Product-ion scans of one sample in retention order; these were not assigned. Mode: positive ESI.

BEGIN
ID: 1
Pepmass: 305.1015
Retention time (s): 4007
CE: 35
No. & mass/charge & abundance \\
1 & 203.0117 & 100.0 \\
END

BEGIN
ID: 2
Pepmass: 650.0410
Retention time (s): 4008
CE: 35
No. & mass/charge & abundance \\
1 & 632.1314 & 63.8 \\
2 & 631.4323 & 100.0 \\
3 & 591.0952 & 30.1 \\
4 & 558.8864 & 22.7 \\
5 & 541.0105 & 24.8 \\
6 & 509.3397 & 37.6 \\
7 & 488.5532 & 33.9 \\
8 & 477.3442 & 22.3 \\
9 & 346.2525 & 28.9 \\
10 & 271.0410 & 87.1 \\
END

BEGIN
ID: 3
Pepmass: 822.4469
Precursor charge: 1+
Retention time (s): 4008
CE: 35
No. & mass/charge & abundance \\
1 & 804.3486 & 14.0 \\
2 & 790.4490 & 11.9 \\
3 & 769.0670 & 15.5 \\
4 & 758.0590 & 6.0 \\
5 & 723.2651 & 15.1 \\
6 & 685.2464 & 4.7 \\
7 & 607.4326 & 100.0 \\
8 & 595.3267 & 5.1 \\
9 & 463.2318 & 24.5 \\
10 & 353.3241 & 5.8 \\
END

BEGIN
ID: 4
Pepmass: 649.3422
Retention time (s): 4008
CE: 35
No. & mass/charge & abundance \\
1 & 632.1810 & 42.7 \\
2 & 631.2663 & 100.0 \\
3 & 616.2639 & 23.3 \\
4 & 603.0445 & 40.4 \\
5 & 575.3388 & 22.8 \\
6 & 475.3737 & 23.4 \\
7 & 393.2063 & 26.3 \\
8 & 314.9667 & 20.8 \\
9 & 271.0073 & 50.6 \\
10 & 259.1410 & 20.3 \\
END

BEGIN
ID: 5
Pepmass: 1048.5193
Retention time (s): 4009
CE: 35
No. & mass/charge & abundance \\
1 & 1016.2677 & 100.0 \\
2 & 854.2416 & 6.6 \\
END

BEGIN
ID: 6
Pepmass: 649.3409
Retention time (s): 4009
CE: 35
No. & mass/charge & abundance \\
1 & 631.5355 & 21.5 \\
2 & 630.9163 & 63.8 \\
3 & 623.7810 & 27.2 \\
4 & 603.5028 & 33.7 \\
5 & 589.2830 & 46.8 \\
6 & 485.2433 & 21.7 \\
7 & 477.3909 & 28.3 \\
8 & 457.1548 & 29.5 \\
9 & 375.1432 & 48.2 \\
10 & 270.9944 & 100.0 \\
END

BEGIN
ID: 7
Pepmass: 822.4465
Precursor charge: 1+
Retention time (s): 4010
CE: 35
No. & mass/charge & abundance \\
1 & 769.3941 & 18.7 \\
2 & 756.0873 & 10.5 \\
3 & 751.5527 & 20.1 \\
4 & 741.3853 & 11.1 \\
5 & 722.4755 & 11.2 \\
6 & 660.7130 & 12.8 \\
7 & 607.3333 & 100.0 \\
8 & 567.0283 & 11.5 \\
9 & 463.3272 & 22.6 \\
10 & 445.5423 & 10.2 \\
END

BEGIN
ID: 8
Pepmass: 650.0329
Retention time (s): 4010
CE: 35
No. & mass/charge & abundance \\
1 & 632.0370 & 40.4 \\
2 & 631.4133 & 87.3 \\
3 & 614.2508 & 18.7 \\
4 & 603.4193 & 19.9 \\
5 & 587.1617 & 31.2 \\
6 & 561.1473 & 24.0 \\
7 & 557.4525 & 18.9 \\
8 & 417.3397 & 18.0 \\
9 & 361.2609 & 24.8 \\
10 & 271.1761 & 100.0 \\
END

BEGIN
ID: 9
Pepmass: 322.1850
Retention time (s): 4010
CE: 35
No. & mass/charge & abundance \\
1 & 305.0234 & 38.3 \\
2 & 304.1302 & 100.0 \\
3 & 295.2353 & 17.8 \\
4 & 294.1720 & 8.9 \\
5 & 291.0408 & 10.0 \\
6 & 287.0676 & 7.9 \\
7 & 286.3424 & 21.8 \\
8 & 278.1996 & 15.1 \\
9 & 262.1407 & 7.1 \\
10 & 244.8079 & 12.9 \\
END

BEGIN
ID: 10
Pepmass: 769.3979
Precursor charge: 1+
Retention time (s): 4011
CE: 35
No. & mass/charge & abundance \\
1 & 751.5044 & 100.0 \\
2 & 739.4397 & 35.1 \\
3 & 732.5507 & 14.5 \\
4 & 712.9390 & 13.7 \\
5 & 711.7055 & 16.9 \\
6 & 649.4660 & 23.3 \\
7 & 648.5305 & 30.5 \\
8 & 607.2447 & 16.3 \\
9 & 595.4227 & 22.4 \\
10 & 407.2827 & 15.9 \\
END

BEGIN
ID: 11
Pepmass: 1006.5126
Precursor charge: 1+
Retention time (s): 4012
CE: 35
No. & mass/charge & abundance \\
1 & 988.2639 & 100.0 \\
2 & 970.4016 & 5.1 \\
3 & 859.2485 & 4.8 \\
4 & 844.5018 & 9.8 \\
5 & 826.5745 & 3.4 \\
6 & 308.2013 & 3.5 \\
END

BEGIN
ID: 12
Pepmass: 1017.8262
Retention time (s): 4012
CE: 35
No. & mass/charge & abundance \\
1 & 999.3007 & 32.4 \\
2 & 981.3341 & 16.7 \\
3 & 888.3856 & 29.9 \\
4 & 855.4017 & 100.0 \\
5 & 854.4911 & 24.8 \\
6 & 837.2607 & 44.9 \\
7 & 819.4888 & 13.2 \\
8 & 726.4161 & 13.1 \\
9 & 309.1658 & 20.6 \\
10 & 308.1443 & 50.3 \\
END

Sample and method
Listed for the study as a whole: Petroselinum crispum, blank sample
Mass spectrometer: LTQ-FT (Thermo Fisher Scientific)
Sample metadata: tissue: shoot; cultivar: Paramount; organism: Petroselinum crispum; treatment: greenhouse grown
Project: LC-MS analysis of parsley
